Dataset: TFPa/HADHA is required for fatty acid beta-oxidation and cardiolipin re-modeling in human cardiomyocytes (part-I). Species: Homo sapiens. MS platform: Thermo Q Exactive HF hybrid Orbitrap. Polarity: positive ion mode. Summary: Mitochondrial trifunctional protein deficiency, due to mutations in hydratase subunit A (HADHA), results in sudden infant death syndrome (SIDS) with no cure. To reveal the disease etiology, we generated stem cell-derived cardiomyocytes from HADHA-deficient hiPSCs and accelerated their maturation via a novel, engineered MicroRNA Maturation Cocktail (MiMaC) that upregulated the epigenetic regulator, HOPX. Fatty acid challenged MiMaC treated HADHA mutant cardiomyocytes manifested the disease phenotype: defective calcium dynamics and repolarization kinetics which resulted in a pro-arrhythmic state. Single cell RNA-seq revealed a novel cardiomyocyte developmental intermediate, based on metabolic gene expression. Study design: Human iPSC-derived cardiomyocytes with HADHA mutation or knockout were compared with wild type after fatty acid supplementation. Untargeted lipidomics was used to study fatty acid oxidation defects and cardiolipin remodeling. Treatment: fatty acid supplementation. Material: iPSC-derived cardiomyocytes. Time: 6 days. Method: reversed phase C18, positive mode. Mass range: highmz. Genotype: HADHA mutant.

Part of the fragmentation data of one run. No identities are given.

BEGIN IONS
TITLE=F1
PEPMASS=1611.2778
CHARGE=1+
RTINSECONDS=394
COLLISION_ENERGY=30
86.0968 11
125.0000 3
184.0734 100
185.0766 3
304.2141 12
652.5903 2
713.3483 3
813.6820 4
814.6838 4
851.8159 2
1173.9384 3
END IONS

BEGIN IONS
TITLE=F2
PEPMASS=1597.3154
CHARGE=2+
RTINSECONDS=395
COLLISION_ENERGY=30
70.4265 7
85.4885 8
86.0967 24
146.9816 9
184.0737 40
255.5003 7
304.2201 29
325.8088 7
361.4713 7
626.5839 65
627.5885 46
657.5768 11
658.5870 15
711.1175 11
735.3729 8
750.5802 55
751.5763 46
809.6525 100
810.6524 80
1197.8401 8
1884.7491 8
END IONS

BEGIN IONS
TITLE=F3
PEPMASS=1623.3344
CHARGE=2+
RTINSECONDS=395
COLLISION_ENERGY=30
86.0965 70
146.9818 48
198.0890 8
207.5961 5
257.5064 5
304.2152 18
626.5849 92
627.5897 57
652.5999 82
653.6033 69
750.5774 68
751.5820 64
776.5906 70
777.5943 54
809.6489 92
810.6534 84
835.6666 93
836.6675 100
1141.7295 5
1623.3295 69
3087.6709 5
3110.2654 5
END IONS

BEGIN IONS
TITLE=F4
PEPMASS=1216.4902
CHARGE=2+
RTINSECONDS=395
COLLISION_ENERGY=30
76.5188 4
86.0966 39
104.1070 5
117.0584 4
146.9820 44
304.1917 9
304.2306 9
424.7188 4
626.5840 83
627.5908 33
652.6004 43
653.5999 16
710.9985 6
750.5752 80
751.5782 32
776.5933 47
777.5903 21
809.6504 100
810.6513 42
835.6661 51
836.6676 26
1968.3521 5
END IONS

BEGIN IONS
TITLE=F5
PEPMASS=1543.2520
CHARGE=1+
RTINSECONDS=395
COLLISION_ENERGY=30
86.0965 6
88.9563 3
102.4949 3
116.7580 3
172.1534 3
184.0734 100
225.9991 3
304.2068 18
375.7139 3
405.1458 3
713.8523 5
813.6746 5
END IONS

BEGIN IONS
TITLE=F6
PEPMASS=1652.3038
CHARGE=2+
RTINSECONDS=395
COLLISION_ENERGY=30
86.0964 45
146.9820 18
164.5705 11
175.1170 11
184.0729 15
223.8747 12
259.0117 11
304.1985 63
522.4705 13
652.5985 100
653.6014 54
713.9247 17
750.5839 18
776.5909 45
777.5870 39
778.4322 12
835.6612 94
836.6622 48
837.6542 15
838.6564 16
1166.8981 13
1971.2566 13
END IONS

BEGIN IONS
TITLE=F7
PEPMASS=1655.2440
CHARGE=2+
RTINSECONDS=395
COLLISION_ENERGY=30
70.2493 8
86.0965 39
118.5596 11
146.9821 20
159.8388 10
187.5144 10
244.6845 12
304.2066 50
652.5975 84
711.0441 14
750.5635 13
776.5853 59
835.6670 100
1010.8274 11
1843.4926 14
END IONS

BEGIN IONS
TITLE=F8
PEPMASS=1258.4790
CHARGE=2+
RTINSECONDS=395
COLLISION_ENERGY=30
74.9427 10
81.5323 11
86.0965 52
146.9820 38
235.6602 11
270.9134 11
304.1920 43
304.2333 17
355.0383 10
612.6039 12
626.5910 77
627.5898 16
652.5992 95
653.5947 35
750.5704 48
751.5695 14
776.5910 85
777.6012 15
809.6458 61
810.6509 15
835.6694 100
836.6685 56
END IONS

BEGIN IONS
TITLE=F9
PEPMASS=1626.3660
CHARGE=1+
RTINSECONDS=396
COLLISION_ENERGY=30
86.0965 11
124.9996 5
184.0733 100
185.0767 4
304.2045 4
813.6811 5
814.6843 5
END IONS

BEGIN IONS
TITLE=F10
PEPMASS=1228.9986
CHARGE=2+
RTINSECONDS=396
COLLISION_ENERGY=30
72.5084 4
86.0964 45
108.3653 4
146.9820 27
188.0130 4
188.7674 4
194.1570 3
217.6153 4
304.1925 7
304.2304 8
626.5852 44
627.5857 16
652.6015 96
653.6051 37
750.5749 34
751.5728 15
776.5923 61
777.5953 34
809.6534 52
810.6601 26
835.6636 100
836.6689 40
END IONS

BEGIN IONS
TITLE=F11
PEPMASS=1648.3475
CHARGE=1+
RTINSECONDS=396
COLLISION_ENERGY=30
70.4888 5
71.0729 8
86.0964 38
92.4253 5
99.1881 6
135.8850 6
146.9819 28
304.2265 19
474.8613 5
513.3333 6
652.6009 76
653.6021 52
713.9265 7
776.5993 46
776.7301 7
777.5982 48
810.6498 6
835.6664 100
836.6712 89
1561.1587 6
END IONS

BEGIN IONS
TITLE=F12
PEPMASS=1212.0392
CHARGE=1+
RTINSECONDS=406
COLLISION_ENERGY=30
304.1982 6
617.5114 100
617.6274 3
END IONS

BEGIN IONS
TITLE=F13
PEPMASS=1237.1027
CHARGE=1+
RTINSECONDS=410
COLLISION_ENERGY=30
145.9338 4
304.2230 13
616.5635 100
642.5806 5
643.5295 16
END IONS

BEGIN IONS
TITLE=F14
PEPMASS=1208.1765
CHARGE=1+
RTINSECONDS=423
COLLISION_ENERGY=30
615.5795 100
END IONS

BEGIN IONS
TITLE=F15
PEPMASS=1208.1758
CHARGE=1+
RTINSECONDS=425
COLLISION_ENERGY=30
615.5795 100
END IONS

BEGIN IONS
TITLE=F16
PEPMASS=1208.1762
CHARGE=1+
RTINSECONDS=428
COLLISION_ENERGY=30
615.5798 100
END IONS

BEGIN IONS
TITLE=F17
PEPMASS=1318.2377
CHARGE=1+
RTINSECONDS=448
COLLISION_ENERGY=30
304.1996 4
670.6104 100
END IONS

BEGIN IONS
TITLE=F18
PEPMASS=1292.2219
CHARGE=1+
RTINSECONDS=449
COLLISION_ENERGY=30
304.1916 3
644.5950 48
670.6107 100
1253.2063 2
END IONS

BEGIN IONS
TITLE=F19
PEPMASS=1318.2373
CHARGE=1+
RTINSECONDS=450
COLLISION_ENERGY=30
304.2057 4
670.6106 100
END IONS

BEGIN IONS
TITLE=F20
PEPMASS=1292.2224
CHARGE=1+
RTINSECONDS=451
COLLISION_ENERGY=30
114.0218 2
164.0845 2
304.2214 10
582.0311 3
644.5946 54
670.4813 4
670.6107 100
711.2596 3
END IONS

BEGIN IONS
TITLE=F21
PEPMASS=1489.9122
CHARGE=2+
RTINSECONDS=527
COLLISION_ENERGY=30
165.5397 3
198.9743 3
240.0916 3
260.9295 4
278.9409 14
290.9756 3
300.9231 11
302.6551 3
304.2011 12
435.1897 5
461.2023 21
571.1778 13
593.1604 10
597.1962 46
619.1785 24
712.3830 4
873.4068 57
899.4169 54
1187.6820 9
1209.6493 4
1489.9082 100
1597.1927 3
END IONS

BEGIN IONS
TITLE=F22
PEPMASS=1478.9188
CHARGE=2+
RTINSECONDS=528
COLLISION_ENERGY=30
147.2448 18
198.9738 38
227.0879 15
236.9790 16
278.9407 100
296.9501 22
300.9236 19
304.1938 33
304.2343 28
461.2050 37
573.4828 22
597.1927 27
619.1776 30
869.4179 18
873.3849 31
895.4409 17
899.4127 31
1467.9263 33
1489.8927 71
1490.8999 64
END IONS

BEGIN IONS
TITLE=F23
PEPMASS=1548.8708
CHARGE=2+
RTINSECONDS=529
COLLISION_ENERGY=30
82.9393 12
95.1408 11
102.8788 11
134.3637 11
171.5583 15
201.1051 12
209.5861 11
304.1900 27
304.2309 23
461.2054 17
597.2018 34
711.2230 18
873.3984 25
874.4017 25
890.0665 13
899.4118 50
900.4085 20
1490.9010 64
1548.8860 100
1567.6693 13
2284.8093 15
2830.5071 14
END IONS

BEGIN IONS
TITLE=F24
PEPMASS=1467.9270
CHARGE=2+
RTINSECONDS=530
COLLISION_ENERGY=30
81.0699 15
83.0852 4
93.0697 5
95.0854 15
163.0965 4
198.9749 31
278.9409 75
296.9514 30
304.1956 9
435.1876 9
461.2006 17
573.4912 19
597.1968 3
599.5032 27
600.5045 3
715.4274 4
741.4391 3
851.4232 19
869.4280 31
877.4291 20
895.4451 31
1467.9255 100
END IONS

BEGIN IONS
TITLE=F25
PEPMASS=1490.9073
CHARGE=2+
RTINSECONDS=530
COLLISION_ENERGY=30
164.9289 4
198.9750 5
260.9300 9
278.9417 18
300.9226 11
304.1909 4
304.2265 8
435.1913 4
461.2016 16
571.1812 11
597.1979 37
598.1967 15
599.5048 12
619.1784 26
620.1755 10
623.4998 9
873.4030 31
874.4037 29
899.4191 36
900.4222 37
1210.6664 11
1490.9120 100
END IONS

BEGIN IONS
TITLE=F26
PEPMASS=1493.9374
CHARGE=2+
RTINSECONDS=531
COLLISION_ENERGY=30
81.0701 24
95.0854 16
109.1010 5
121.1014 3
123.1170 3
124.9372 6
142.9475 3
198.9739 39
278.9404 100
296.9513 36
304.2113 14
461.2039 30
597.1944 11
599.5030 63
712.2968 4
741.4441 21
797.4762 4
877.4379 49
895.4468 80
1213.6798 4
1493.9414 99
1516.9153 3
END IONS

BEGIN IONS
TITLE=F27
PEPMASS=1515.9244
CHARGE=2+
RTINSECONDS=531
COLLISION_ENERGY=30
99.9321 3
170.8651 2
198.9749 3
260.9319 8
278.9414 16
300.9240 7
304.2200 7
461.2040 23
597.1970 54
597.2954 3
619.1789 28
797.4719 7
835.8873 2
877.4352 3
899.4183 100
1213.7065 8
1235.6818 9
1515.9291 89
2365.4050 2
2737.9592 2
END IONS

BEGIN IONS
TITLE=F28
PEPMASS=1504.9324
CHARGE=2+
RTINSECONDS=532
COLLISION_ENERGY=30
81.0700 16
95.0856 11
157.3174 10
196.6717 10
198.9750 39
204.6792 9
250.2558 9
278.9406 100
304.1949 42
461.2050 51
597.1974 76
599.4997 39
600.5096 13
619.1777 22
877.4390 16
895.4431 48
899.4172 85
900.4163 17
1493.9379 35
1494.9281 19
1515.8984 55
1516.8950 17
END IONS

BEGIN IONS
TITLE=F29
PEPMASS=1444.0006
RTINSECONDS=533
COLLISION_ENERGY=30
110.9352 18
119.0006 18
169.0161 16
177.2129 18
304.2101 100
450.7820 20
712.3937 18
1057.0791 18
END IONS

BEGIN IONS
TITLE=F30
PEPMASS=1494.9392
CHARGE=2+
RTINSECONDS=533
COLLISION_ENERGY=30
79.0544 6
81.0700 22
93.0701 7
95.0855 19
107.0857 5
109.1015 9
123.1171 6
198.9742 28
274.9704 5
278.9406 69
296.9512 29
461.2025 17
597.2003 8
599.5031 96
600.5065 27
741.4456 7
742.4487 7
877.4351 18
878.4377 17
895.4467 37
896.4502 37
1494.9445 100
END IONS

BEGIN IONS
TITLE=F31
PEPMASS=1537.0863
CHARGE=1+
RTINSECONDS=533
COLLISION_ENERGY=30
80.8385 7
81.0699 8
88.1120 100
89.7978 6
95.0856 8
113.6106 6
143.6291 6
176.1744 7
195.6267 6
304.2025 31
352.8374 6
365.1963 7
414.0457 7
453.7434 6
468.5221 7
477.2497 7
599.5015 38
600.5021 37
END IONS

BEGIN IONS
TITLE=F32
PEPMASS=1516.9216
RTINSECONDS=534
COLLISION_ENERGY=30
124.9375 6
164.9294 6
198.9736 25
260.9301 30
278.9406 40
300.9233 19
304.1945 8
340.9563 5
461.2045 70
462.2119 8
597.1962 85
598.1984 28
619.1781 39
620.1786 18
711.0986 5
899.4207 71
900.4185 66
901.4247 4
1134.1508 4
1236.6959 5
1419.6417 4
1516.9269 100
END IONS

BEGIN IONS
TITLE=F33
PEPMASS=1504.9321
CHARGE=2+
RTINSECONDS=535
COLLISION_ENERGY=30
81.0700 16
109.1016 10
198.9737 27
260.9294 10
278.9405 82
296.9507 33
304.2070 40
461.2026 60
597.1958 71
598.2073 9
599.5019 44
619.1759 33
712.5891 11
877.4335 28
895.4527 64
899.4156 100
900.4173 36
1493.9102 41
1494.9274 42
1515.9021 57
1516.9353 56
1736.6504 9
END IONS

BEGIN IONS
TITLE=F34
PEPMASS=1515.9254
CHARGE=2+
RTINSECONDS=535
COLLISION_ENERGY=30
99.9314 3
164.9303 2
168.4300 3
198.9752 5
260.9297 6
278.9402 13
300.9249 7
304.1984 4
461.2014 22
597.1948 46
619.1768 31
797.4728 6
877.4308 3
899.4189 100
899.5862 2
917.4317 2
1213.7037 6
1235.6862 11
1515.9209 79
END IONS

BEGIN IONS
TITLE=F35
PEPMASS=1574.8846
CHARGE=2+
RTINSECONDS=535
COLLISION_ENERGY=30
90.3225 23
108.3740 19
130.1794 26
150.0275 23
304.1939 78
304.2307 40
461.2024 29
597.1949 50
619.1746 51
721.3120 23
752.5881 27
754.6815 26
899.4075 100
900.4127 36
1516.9146 93
1574.8695 93
2800.4062 25
END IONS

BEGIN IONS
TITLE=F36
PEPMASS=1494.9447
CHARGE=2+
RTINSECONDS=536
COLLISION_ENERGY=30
81.0699 22
95.0855 18
109.1010 10
121.1010 6
124.9375 6
142.9481 5
198.9743 29
263.2373 6
274.9702 7
278.9405 82
296.9511 34
461.2042 18
597.1991 8
599.5024 67
600.5068 30
741.4469 8
742.4476 8
877.4356 20
878.4444 17
895.4472 41
896.4479 39
1494.9460 100
END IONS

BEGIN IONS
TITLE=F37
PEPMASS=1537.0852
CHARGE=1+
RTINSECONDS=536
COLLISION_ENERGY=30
73.1791 20
88.1119 100
101.3109 18
125.7954 17
155.7049 18
304.2202 83
599.5018 26
711.1411 23
1228.0006 21
END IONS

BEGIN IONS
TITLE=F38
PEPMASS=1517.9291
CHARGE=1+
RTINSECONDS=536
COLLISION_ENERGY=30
164.9299 6
198.9737 21
222.6168 5
260.9300 24
278.9405 36
300.9214 19
304.1952 17
340.9539 7
461.2025 47
462.2058 21
597.1970 51
598.1975 41
599.1970 6
619.1757 32
620.1758 19
713.7755 5
736.6938 5
899.4199 43
900.4211 74
901.4268 39
1517.9320 100
END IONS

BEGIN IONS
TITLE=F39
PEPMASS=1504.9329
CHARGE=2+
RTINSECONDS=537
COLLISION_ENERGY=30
198.9745 32
260.9308 11
278.9403 100
296.9520 38
304.2145 31
461.2024 44
597.1957 56
599.5021 53
619.1763 36
741.4448 10
797.4675 13
877.4352 33
878.4286 10
895.4492 66
899.4200 98
900.4155 24
1213.6902 9
1493.9463 56
1494.9562 56
1515.9172 79
1516.9178 66
1517.9292 15
END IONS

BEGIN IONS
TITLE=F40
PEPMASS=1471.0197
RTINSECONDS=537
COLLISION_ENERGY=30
197.2088 50
304.1952 100
537.4531 41
599.5015 60
602.5043 55
781.6624 54
END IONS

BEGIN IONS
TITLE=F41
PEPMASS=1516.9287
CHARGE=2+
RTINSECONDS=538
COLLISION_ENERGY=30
164.9303 4
168.5415 3
198.9750 8
260.9308 9
278.9418 17
300.9230 12
304.2100 11
461.2036 27
462.2089 9
517.2337 2
597.1966 50
598.1992 26
619.1777 26
620.1830 10
797.4767 8
798.4692 3
899.4165 60
900.4223 48
1213.7108 2
1214.7056 6
1236.6895 8
1516.9269 100
END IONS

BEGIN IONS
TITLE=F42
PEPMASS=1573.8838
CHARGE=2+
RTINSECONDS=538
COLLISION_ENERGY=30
78.2051 8
93.9397 10
101.8200 9
105.4305 9
304.2094 53
461.2005 16
597.1933 64
619.1757 21
690.5100 9
712.3398 14
877.4197 14
899.4180 100
1152.9382 11
1515.9012 52
1573.8633 64
END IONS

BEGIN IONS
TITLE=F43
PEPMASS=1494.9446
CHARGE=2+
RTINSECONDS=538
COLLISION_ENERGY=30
81.0700 28
93.0702 9
95.0857 20
107.0859 5
109.1014 10
121.1011 7
198.9743 37
278.9405 95
296.9514 45
304.2130 12
461.2020 20
597.2006 12
599.5022 49
600.5061 40
626.5228 10
741.4490 9
742.4517 8
877.4327 19
878.4310 21
895.4487 43
896.4481 40
1494.9469 100
END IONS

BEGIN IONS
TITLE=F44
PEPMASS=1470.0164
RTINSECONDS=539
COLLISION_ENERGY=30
81.0699 25
88.9464 16
156.8039 17
304.1964 41
304.2306 31
509.5666 19
599.5018 70
600.5055 90
601.5059 100
602.5094 66
927.4715 19
1136.1829 18
END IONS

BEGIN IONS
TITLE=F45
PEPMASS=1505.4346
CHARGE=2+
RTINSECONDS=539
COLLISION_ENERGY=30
198.9749 21
260.7376 14
263.7866 16
278.9400 100
304.2168 49
461.2021 31
597.1959 59
599.5020 51
619.1845 32
711.1106 18
717.4522 16
741.4445 14
877.4259 22
895.4365 27
899.4236 49
900.4167 18
1121.6771 16
1493.9087 24
1494.9611 16
1515.8759 25
1516.9073 25
1674.3442 15
END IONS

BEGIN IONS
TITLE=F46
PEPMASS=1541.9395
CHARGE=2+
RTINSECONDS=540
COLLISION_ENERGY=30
111.1196 5
152.1056 5
195.4619 4
213.5337 4
278.9397 16
304.2154 24
340.9508 6
431.3636 4
461.2027 21
597.1927 52
619.1758 23
623.2120 19
645.1943 5
677.5766 4
712.6710 6
797.4688 6
899.4182 48
925.4402 48
1261.7074 5
1541.9465 100
2516.4099 4
END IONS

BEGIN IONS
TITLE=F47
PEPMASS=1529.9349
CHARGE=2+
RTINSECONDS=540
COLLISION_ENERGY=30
90.7890 9
176.2732 9
260.9304 15
278.9424 16
300.9232 12
304.2195 43
344.5512 10
461.2035 39
597.1934 64
598.1996 13
619.1754 20
899.4166 100
900.4188 40
925.4304 22
1144.3713 13
1331.4290 11
1828.2487 12
END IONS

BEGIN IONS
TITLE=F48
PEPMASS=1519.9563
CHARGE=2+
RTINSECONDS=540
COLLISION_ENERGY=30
81.0698 19
93.0700 6
95.0854 8
121.1011 5
142.9482 5
198.9739 33
278.9409 71
296.9521 31
304.2052 20
309.4732 4
461.2015 17
597.1918 6
599.5023 21
625.5164 22
712.6223 5
741.4426 11
877.4275 14
895.4455 34
903.4481 25
921.4573 42
1519.9551 100
1798.2408 5
END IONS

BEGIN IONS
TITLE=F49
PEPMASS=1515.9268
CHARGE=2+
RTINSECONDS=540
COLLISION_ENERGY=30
103.1819 3
168.4292 3
198.9749 3
227.4954 3
260.9302 5
278.9406 14
300.9218 10
304.1933 7
340.9540 3
461.2044 28
583.9025 3
597.1976 65
619.1790 33
711.0618 4
797.4662 11
877.4272 11
899.2310 5
899.4177 98
1042.8607 3
1213.6805 6
1235.6833 5
1515.9232 100
END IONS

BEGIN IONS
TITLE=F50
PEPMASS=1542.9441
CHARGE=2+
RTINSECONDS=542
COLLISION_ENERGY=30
198.9739 8
209.1638 5
214.8972 5
278.9402 12
300.9206 9
304.1986 18
420.7197 6
461.2021 23
584.4325 5
597.1954 39
619.1787 24
620.1753 7
623.2095 8
645.1921 8
712.8514 6
899.4191 42
900.4184 21
925.4359 38
926.4283 30
1146.4534 5
1240.7041 6
1542.9453 100
END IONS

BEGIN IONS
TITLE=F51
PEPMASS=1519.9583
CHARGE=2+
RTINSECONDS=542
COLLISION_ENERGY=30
81.0698 21
95.0856 29
124.9375 5
198.9743 42
263.2372 5
278.9406 100
296.9514 43
304.2084 26
343.7726 5
461.2042 19
597.1963 7
599.4982 26
625.5154 24
712.5845 9
741.4350 6
877.4256 22
895.4448 38
903.4434 17
921.4661 33
1350.0540 6
1519.9562 96
1593.9773 5
END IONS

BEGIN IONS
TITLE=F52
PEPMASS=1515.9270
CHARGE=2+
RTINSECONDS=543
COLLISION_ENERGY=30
71.9387 5
83.8132 5
86.9513 5
116.4478 5
127.3437 5
198.9745 7
260.9293 5
278.9413 12
300.9233 6
304.2245 13
461.2012 29
597.1976 45
619.1807 39
711.0679 8
839.5977 6
899.4163 100
927.8335 6
1515.9308 91
END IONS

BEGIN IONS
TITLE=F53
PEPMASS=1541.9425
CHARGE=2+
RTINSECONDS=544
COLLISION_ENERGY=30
101.6692 6
112.4469 7
121.5588 7
146.4612 7
150.8221 7
166.1346 7
199.2878 7
206.2060 7
260.9291 8
278.9398 15
284.9725 8
304.2267 13
448.2937 7
461.2022 27
597.1973 58
619.1718 34
899.4142 50
925.4368 53
1144.2695 8
1541.9359 100
1568.8032 7
2845.6641 8
END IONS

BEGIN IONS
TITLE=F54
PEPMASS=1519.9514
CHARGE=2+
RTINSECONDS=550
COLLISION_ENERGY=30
77.0329 13
95.0855 18
124.1092 11
198.9743 42
202.0628 11
278.9417 100
296.9518 50
304.1928 25
461.2018 18
597.1932 18
601.5000 14
623.5050 12
712.3904 14
877.4400 14
901.4231 13
919.4441 12
1519.9360 100
END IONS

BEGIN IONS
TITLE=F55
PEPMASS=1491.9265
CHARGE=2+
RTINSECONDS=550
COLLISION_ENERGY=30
165.7620 4
198.9745 6
260.9322 5
278.9396 15
300.9213 4
304.2038 14
461.2045 14
463.2161 4
571.1802 13
597.1932 21
599.2136 19
619.1754 16
621.1904 6
693.5009 4
873.4084 24
875.4122 18
899.4099 18
901.4359 28
1189.7012 4
1474.1373 4
1491.9232 100
1866.0641 4
END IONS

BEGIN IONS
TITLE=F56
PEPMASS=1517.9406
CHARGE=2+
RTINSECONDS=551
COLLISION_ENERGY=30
73.5244 3
137.7750 3
260.9313 7
278.9400 23
300.9226 12
304.2197 15
461.2032 16
463.2180 13
597.1957 43
599.2148 22
619.1780 22
621.1935 15
679.0399 3
873.3831 4
899.4185 63
900.4061 4
901.4312 57
1215.6975 5
1237.6862 6
1370.3864 4
1517.9406 100
2358.6106 5
END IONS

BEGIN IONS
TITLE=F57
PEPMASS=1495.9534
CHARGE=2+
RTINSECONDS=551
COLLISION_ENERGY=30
81.0700 16
95.0856 17
97.1015 4
109.1012 11
123.1170 4
137.1324 4
198.9748 37
278.9405 87
296.9521 27
304.2071 14
461.2033 14
463.2205 4
597.1937 5
599.5063 22
601.5251 17
712.4530 4
743.4518 10
877.4346 18
879.4451 17
895.4517 34
897.4555 32
1495.9578 100
END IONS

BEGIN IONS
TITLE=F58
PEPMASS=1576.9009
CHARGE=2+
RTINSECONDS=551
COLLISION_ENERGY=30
170.7995 15
231.7327 17
278.9424 22
291.4646 17
304.2162 89
341.8692 15
461.1986 20
597.1935 63
633.4616 18
712.2625 34
899.4088 73
900.4098 34
901.4189 40
902.4310 37
1446.7433 21
1518.9308 78
1535.3722 17
1576.8903 100
END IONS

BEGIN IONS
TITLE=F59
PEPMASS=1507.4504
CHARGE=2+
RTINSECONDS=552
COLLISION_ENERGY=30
198.9733 59
260.9310 15
278.9412 100
296.9519 39
304.2158 56
350.1107 12
461.2020 25
463.2178 23
597.1985 74
599.2084 21
599.5034 22
601.5164 15
619.1758 17
877.4249 17
895.4465 18
899.4110 48
901.4435 70
902.4290 13
1495.9426 54
1496.9440 40
1517.9558 73
1518.9332 64
END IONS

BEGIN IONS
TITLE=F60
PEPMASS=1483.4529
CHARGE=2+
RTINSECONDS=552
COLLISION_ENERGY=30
81.0702 26
98.1497 26
120.5441 30
198.9756 39
203.1319 28
260.6744 27
274.9686 51
278.9412 100
304.1911 55
304.2269 57
522.8175 34
599.5035 29
669.6792 30
711.1183 34
1130.1622 29
1469.9304 45
1496.9003 29
2873.2727 37
END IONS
